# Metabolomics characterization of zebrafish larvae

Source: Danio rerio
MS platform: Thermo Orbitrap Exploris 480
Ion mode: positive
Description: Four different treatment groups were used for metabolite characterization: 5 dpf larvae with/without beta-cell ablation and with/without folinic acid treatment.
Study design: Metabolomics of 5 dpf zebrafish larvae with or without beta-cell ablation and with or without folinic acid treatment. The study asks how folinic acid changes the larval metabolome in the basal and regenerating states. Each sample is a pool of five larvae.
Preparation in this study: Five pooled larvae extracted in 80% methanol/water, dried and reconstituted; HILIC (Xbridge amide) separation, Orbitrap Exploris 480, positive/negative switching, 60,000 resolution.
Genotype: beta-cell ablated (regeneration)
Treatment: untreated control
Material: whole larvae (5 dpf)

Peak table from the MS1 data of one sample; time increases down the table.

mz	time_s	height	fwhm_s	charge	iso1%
100.076	528	2.4e5	12	-	-
85.076	529	7.5e5	26	1	5
114.066	529	5.9e5	9	-	-
103.087	529	2.6e5	17	-	-
87.092	529	2.3e5	6	1	5
261.156	529	9.1e4	7	-	-
128.118	529	8.9e4	34	-	-
101.071	530	2.0e5	47	-	-
81.045	532	4.1e5	6	-	-
160.108	532	1.1e5	10	-	-
246.206	534	8.0e4	32	-	-
130.098	535	1.3e5	29	-	-
106.086	535	1.1e5	9	-	-
87.092	538	1.8e5	13	-	-
200.197	539	2.2e5	32	-	-
246.156	540	3.8e5	4	1	10
218.150	540	1.9e5	6	1	12
158.922	540	9.7e4	5	-	-
124.087	541	7.8e5	11	-	-
192.123	541	1.2e5	10	-	-
196.878	542	1.2e5	4	-	-
202.969	542	1.1e5	4	-	-
78.956	542	1.1e5	4	-	-
160.901	542	5.8e5	6	-	-
156.042	542	4.9e5	4	1	6
162.899	542	9.5e4	5	-	-
274.910	543	2.1e5	5	-	-
194.033	543	1.8e5	11	-	-
356.855	544	1.5e5	7	-	-
100.063	544	1.4e5	6	-	-
81.045	545	5.0e5	16	-	-
231.988	545	2.8e5	10	-	-
456.791	545	1.8e5	18	-	-
96.928	546	5.0e5	10	-	-
310.829	546	4.1e5	9	-	-
400.882	546	3.7e5	22	-	-
294.929	546	3.2e5	10	-	-
192.907	546	2.3e5	5	-	-
654.744	546	2.0e5	14	-	-
694.813	546	1.9e5	5	-	-
182.964	546	1.5e5	22	-	-
278.866	546	1.5e5	12	-	-
650.785	546	1.3e5	5	-	-
250.808	546	1.0e5	8	-	-
454.832	546	1.0e5	6	-	-
274.852	546	9.3e4	5	-	-
111.915	547	1.5e5	5	-	-
77.927	547	1.2e5	14	-	-
568.784	547	4.5e5	9	-	-
750.722	547	3.1e5	10	-	-
752.720	547	1.6e5	14	-	-
836.738	547	1.1e5	8	-	-
682.761	547	9.6e4	4	-	-
235.912	547	8.8e4	5	-	-
374.827	548	6.8e5	16	-	-
500.817	548	6.4e5	9	-	-
518.830	548	6.0e5	8	-	-
823.782	548	5.7e5	6	-	-
696.775	548	5.6e5	3	1	49
402.840	548	5.5e5	9	-	-
766.737	548	5.2e5	7	1	21
140.936	548	4.8e5	10	-	-
862.715	548	4.7e5	9	1	34
631.827	548	4.7e5	7	-	-
486.838	548	4.6e5	10	-	-
600.793	548	4.4e5	9	-	-
612.848	548	4.0e5	8	-	-
276.868	548	4.0e5	18	-	-
278.943	548	3.9e5	18	-	-
714.784	548	3.7e5	3	-	-
121.923	548	3.7e5	12	-	-
695.781	548	3.6e5	6	-	-
214.850	548	3.4e5	10	-	-
609.810	548	3.2e5	8	-	-
517.834	548	3.0e5	7	-	-
83.224	548	2.7e5	3	-	-
498.859	548	2.6e5	17	-	-
502.816	548	2.4e5	9	-	-
806.806	548	2.3e5	9	-	-
236.900	548	2.3e5	12	-	-
596.836	548	2.3e5	6	-	-
392.907	548	2.3e5	18	-	-
376.919	548	2.1e5	9	-	-
388.861	548	1.9e5	10	-	-
670.854	548	1.9e5	6	-	-
787.751	548	1.9e5	13	-	-
848.699	548	1.9e5	11	-	-
224.898	548	1.8e5	12	-	-
570.781	548	1.8e5	14	-	-
690.771	548	1.8e5	9	-	-
435.871	548	1.8e5	12	-	-
850.698	548	1.8e5	9	-	-
410.804	548	1.8e5	7	-	-
737.765	548	1.7e5	3	-	-
506.783	548	1.7e5	15	-	-
736.779	548	1.7e5	3	-	-
96.925	548	1.6e5	13	-	-
732.753	548	1.5e5	3	-	-
516.809	548	1.4e5	8	-	-
402.880	548	1.3e5	4	-	-
434.849	548	1.2e5	4	-	-
758.727	548	1.2e5	4	-	-
280.941	548	1.1e5	12	-	-
709.786	548	1.1e5	7	-	-
280.950	548	1.1e5	19	-	-
474.802	548	1.1e5	11	-	-
716.749	548	1.0e5	11	-	-
764.737	549	7.7e5	8	-	-
306.861	549	5.2e5	8	-	-
358.814	549	3.6e5	11	-	-
652.745	549	3.0e5	15	-	-
689.773	549	2.4e5	5	-	-
338.889	549	2.3e5	8	-	-
796.748	549	2.0e5	10	-	-
80.534	549	1.5e5	5	-	-
125.918	549	1.3e5	12	-	-
99.055	549	2.6e5	10	-	-
226.149	549	1.2e5	7	-	-
174.128	549	1.2e5	94	-	-
687.789	549	1.1e5	9	-	-
717.293	549	8.8e4	4	-	-
828.777	549	8.4e4	5	-	-
305.871	550	4.6e5	3	-	-
322.874	551	7.2e5	8	-	-
416.894	551	5.5e5	11	-	-
79.990	551	5.1e5	10	-	-
514.872	551	4.8e5	10	-	-
809.766	551	4.4e5	7	-	-
472.804	551	4.3e5	14	-	-
417.860	551	4.3e5	9	-	-
794.750	551	4.2e5	6	-	-
315.879	551	4.0e5	8	-	-
745.769	551	4.0e5	5	1	40
812.760	551	4.0e5	8	-	-
795.754	551	3.8e5	5	-	-
843.746	551	3.7e5	5	-	-
632.823	551	3.2e5	8	-	-
332.860	551	3.1e5	9	-	-
534.844	551	3.0e5	5	-	-
698.771	551	2.7e5	9	-	-
743.785	551	2.6e5	6	-	-
892.726	551	2.6e5	7	-	-
584.815	551	2.5e5	9	-	-
760.772	551	2.5e5	5	-	-
765.739	551	2.5e5	9	-	-
376.930	551	2.3e5	12	-	-
738.761	551	2.2e5	11	-	-
768.733	551	2.2e5	9	-	-
611.809	551	2.1e5	7	-	-
786.756	551	2.1e5	10	-	-
413.856	551	2.0e5	5	-	-
317.877	551	2.0e5	8	-	-
688.775	551	2.0e5	9	-	-
334.919	551	2.0e5	10	-	-
792.781	551	1.9e5	8	-	-
415.900	551	1.9e5	12	-	-
785.767	551	1.8e5	10	-	-
586.813	551	1.8e5	9	-	-
532.825	551	1.8e5	15	-	-
234.942	551	1.8e5	9	-	-
221.897	551	1.7e5	8	-	-
670.758	551	1.6e5	9	-	-
604.760	551	1.6e5	9	-	-
474.900	551	1.5e5	11	-	-
805.766	551	1.5e5	4	-	-
802.755	551	1.5e5	7	-	-
707.788	551	1.5e5	7	-	-
784.765	551	1.4e5	6	-	-
123.928	551	1.3e5	8	-	-
696.283	551	1.3e5	8	-	-
808.805	551	1.2e5	9	-	-
446.762	551	1.2e5	18	-	-
472.822	551	1.2e5	11	-	-
80.756	551	1.1e5	5	-	-
91.421	551	1.1e5	7	-	-
83.724	551	1.0e5	5	-	-
766.282	551	9.6e4	5	-	-
708.829	551	3.5e5	10	-	-
128.904	551	1.5e5	30	-	-
729.803	551	1.5e5	7	-	-
599.798	551	1.5e5	5	-	-
130.904	551	1.4e5	14	-	-
894.724	551	1.3e5	12	-	-
702.737	551	1.3e5	9	-	-
572.877	551	1.2e5	11	-	-
511.834	551	1.2e5	8	-	-
835.750	551	1.1e5	8	-	-
698.280	551	8.7e4	12	-	-
404.838	552	2.0e5	10	-	-
131.904	552	1.6e5	21	-	-
737.764	552	1.5e5	5	-	-
513.878	552	1.3e5	6	-	-
136.947	553	4.7e5	10	-	-
206.886	553	3.3e5	12	-	-
408.806	553	3.0e5	11	-	-
432.852	553	3.0e5	6	-	-
488.836	553	2.1e5	10	-	-
177.879	553	1.6e5	17	-	-
736.779	553	1.4e5	5	-	-
598.834	553	1.1e5	7	-	-
360.812	553	1.0e5	18	-	-
436.867	553	9.4e4	9	-	-
694.811	553	8.4e4	6	-	-
114.066	554	6.7e5	29	-	-
197.103	555	4.6e5	4	-	-
196.119	555	2.9e5	3	-	-
178.109	555	1.3e5	7	-	-
159.113	555	1.1e5	11	-	-
202.108	555	1.1e5	3	-	-
86.096	555	9.0e4	7	-	-
152.082	555	8.4e4	14	-	-
236.921	555	4.5e5	5	-	-
111.079	555	9.9e4	7	-	-
348.785	556	1.0e5	11	-	-
650.787	556	8.2e4	10	-	-
278.952	557	2.9e5	22	1	19
180.872	557	2.0e5	18	-	-
312.827	557	9.5e4	6	-	-
320.858	557	8.5e4	5	-	-
800.714	557	8.3e4	4	-	-
174.896	557	7.1e5	11	-	-
274.852	557	1.0e5	9	-	-
138.919	557	8.3e4	12	-	-
500.857	559	8.6e4	11	-	-
250.808	559	8.0e4	12	-	-
330.819	559	1.4e5	9	-	-
309.973	559	7.6e4	11	-	-
120.966	562	5.1e5	3	-	-
104.107	562	1.4e5	9	-	-
356.856	563	2.6e5	4	-	-
454.833	563	1.3e5	3	-	-
314.845	563	9.7e4	3	-	-
212.197	563	4.7e5	16	-	-
274.910	563	4.6e5	5	-	-
250.153	563	3.6e5	12	-	-
496.901	563	3.2e5	3	1	11
276.908	563	1.1e5	5	-	-
482.885	563	1.1e5	3	-	-
260.894	563	9.5e4	3	-	-
594.878	563	9.4e4	4	-	-
211.194	563	8.6e4	16	-	-
288.889	563	8.1e4	4	-	-
204.928	564	6.2e5	5	-	-
340.882	564	3.3e5	4	-	-
384.908	564	2.8e5	5	-	-
196.878	564	2.7e5	5	-	-
578.904	564	1.5e5	5	-	-
438.858	564	1.2e5	3	-	-
206.926	564	9.4e4	5	-	-
244.920	564	9.0e4	5	-	-
298.871	564	8.9e4	4	-	-
262.969	564	8.5e4	5	-	-
90.977	565	2.2e5	2	-	-
466.911	565	1.6e5	5	-	-
422.885	565	1.3e5	4	-	-
293.054	565	8.3e4	9	-	-
216.015	565	7.7e4	6	-	-
324.908	565	5.7e5	5	-	-
258.936	565	4.9e5	5	-	-
480.927	565	4.4e5	5	1	10
562.930	565	2.7e5	5	1	16
310.892	565	1.2e5	4	-	-
282.897	565	1.1e5	5	-	-
272.915	565	1.1e5	5	-	-
548.913	565	1.0e5	5	-	-
504.888	565	9.0e4	4	-	-
326.905	565	8.6e4	4	-	-
260.934	565	8.6e4	4	-	-
660.908	565	8.0e4	6	-	-
546.956	566	6.0e5	7	-	-
78.956	566	5.0e5	5	-	-
368.934	566	4.0e5	6	1	8
180.904	566	3.6e5	16	-	-
450.937	566	3.3e5	5	-	-
406.911	566	3.2e5	4	1	10
532.940	566	2.2e5	5	-	-
158.922	566	2.0e5	5	-	-
164.992	566	1.9e5	5	-	-
488.914	566	1.8e5	5	-	-
570.917	566	1.7e5	8	-	-
122.964	566	1.6e5	10	-	-
106.951	566	1.4e5	8	-	-
644.933	566	1.3e5	10	-	-
614.943	566	1.3e5	5	-	-
103.951	566	1.2e5	7	-	-
246.996	566	1.1e5	16	-	-
586.891	566	9.9e4	3	-	-
548.956	566	9.1e4	8	-	-
179.064	566	8.6e4	181	-	-
354.918	566	8.0e4	5	-	-
328.998	566	7.9e4	14	-	-
188.954	567	5.9e5	12	-	-
85.076	567	5.7e5	8	-	-
628.959	567	2.7e5	8	1	15
256.941	567	1.9e5	12	-	-
266.923	567	1.8e5	15	-	-
87.092	567	1.6e5	21	-	-
146.926	567	1.3e5	15	-	-
652.920	567	1.1e5	10	-	-
284.952	567	9.2e4	9	-	-
696.947	567	8.7e4	8	-	-
353.963	567	8.6e4	8	-	-
710.962	568	1.4e5	7	-	-
228.946	568	1.4e5	13	-	-
622.929	568	9.6e4	9	-	-
234.179	568	8.1e4	14	-	-
338.944	568	7.8e4	12	-	-
613.989	568	1.1e5	7	-	-
792.965	568	9.1e4	7	-	-
547.959	568	7.8e4	9	-	-
436.962	568	7.6e4	7	-	-
680.972	569	1.8e5	7	-	-
532.981	569	1.1e5	7	-	-
776.991	570	1.9e5	7	1	26
650.979	570	1.1e5	4	-	-
704.934	570	8.2e4	9	-	-
616.978	570	8.0e4	4	-	-
173.983	570	7.7e4	8	-	-
81.045	570	5.3e5	61	-	-
784.978	570	1.4e5	6	-	-
858.994	570	1.3e5	6	-	-
146.019	570	1.2e5	9	-	-
72.068	570	1.1e5	5	-	-
85.040	570	9.4e4	9	-	-
77.969	570	8.8e4	9	-	-
163.098	570	8.5e4	15	-	-
732.984	570	8.2e4	6	-	-
86.060	570	8.2e4	7	-	-
882.957	570	7.9e4	5	-	-
612.985	571	7.7e5	7	-	-
434.963	571	7.6e5	9	1	12
582.995	571	7.6e5	5	1	14
390.937	571	6.9e5	10	1	9
164.930	571	6.7e5	11	-	-
516.966	571	5.0e5	8	1	12
620.972	571	4.5e5	7	1	16
761.017	571	4.1e5	5	1	23
664.999	571	4.0e5	5	1	15
694.988	571	3.6e5	7	1	22
472.940	571	3.5e5	10	-	-
598.969	571	3.4e5	7	1	19
524.953	571	2.9e5	5	-	-
747.001	571	2.9e5	5	1	18
702.975	571	2.8e5	5	-	-
442.949	571	2.3e5	5	-	-
404.973	571	1.9e5	6	-	-
87.977	571	1.9e5	10	-	-
200.041	571	1.7e5	11	-	-
718.949	571	1.7e5	7	-	-
328.936	571	1.6e5	9	-	-
294.918	571	1.6e5	12	-	-
104.996	571	1.6e5	10	-	-
843.020	571	1.6e5	6	-	-
526.988	571	1.6e5	5	-	-
329.009	571	1.5e5	10	-	-
414.955	571	1.5e5	4	-	-
534.975	571	1.3e5	5	-	-
829.004	571	1.3e5	5	-	-
426.988	571	1.3e5	11	-	-
376.921	571	1.3e5	12	-	-
575.977	571	1.1e5	6	-	-
762.976	571	1.1e5	7	-	-
390.994	571	1.1e5	6	-	-
496.959	571	1.1e5	9	-	-
458.924	571	1.1e5	7	-	-
866.982	571	1.0e5	5	-	-
560.982	571	1.0e5	5	-	-
519.981	571	9.6e4	5	-	-
770.963	571	9.0e4	7	-	-
726.937	571	9.0e4	8	-	-
502.950	571	8.5e4	7	-	-
251.983	571	8.5e4	6	-	-
852.967	571	8.2e4	5	-	-
204.973	571	8.0e4	9	-	-
576.955	571	7.9e4	5	-	-
527.968	571	7.9e4	5	-	-
609.971	571	7.9e4	5	-	-
583.965	571	7.8e4	6	-	-
844.979	571	7.8e4	8	-	-
105.996	572	5.7e5	10	1	14
149.018	572	4.0e5	12	-	-
554.943	572	4.0e5	9	1	15
240.967	572	4.0e5	8	-	-
250.949	572	4.0e5	11	-	-
278.944	572	3.4e5	8	-	-
332.952	572	3.2e5	7	-	-
212.972	572	2.9e5	8	-	-
313.025	572	2.8e5	10	-	-
247.004	572	2.8e5	11	-	-
360.947	572	2.8e5	7	-	-
142.948	572	2.5e5	14	-	-
636.946	572	2.5e5	9	-	-
262.982	572	2.5e5	13	-	-
246.933	572	2.4e5	9	-	-
231.022	572	2.4e5	12	-	-
344.984	572	2.1e5	12	-	-
178.059	572	2.0e5	16	-	-
606.957	572	1.9e5	7	-	-
104.997	572	1.8e5	10	-	-
568.978	572	1.5e5	5	-	-
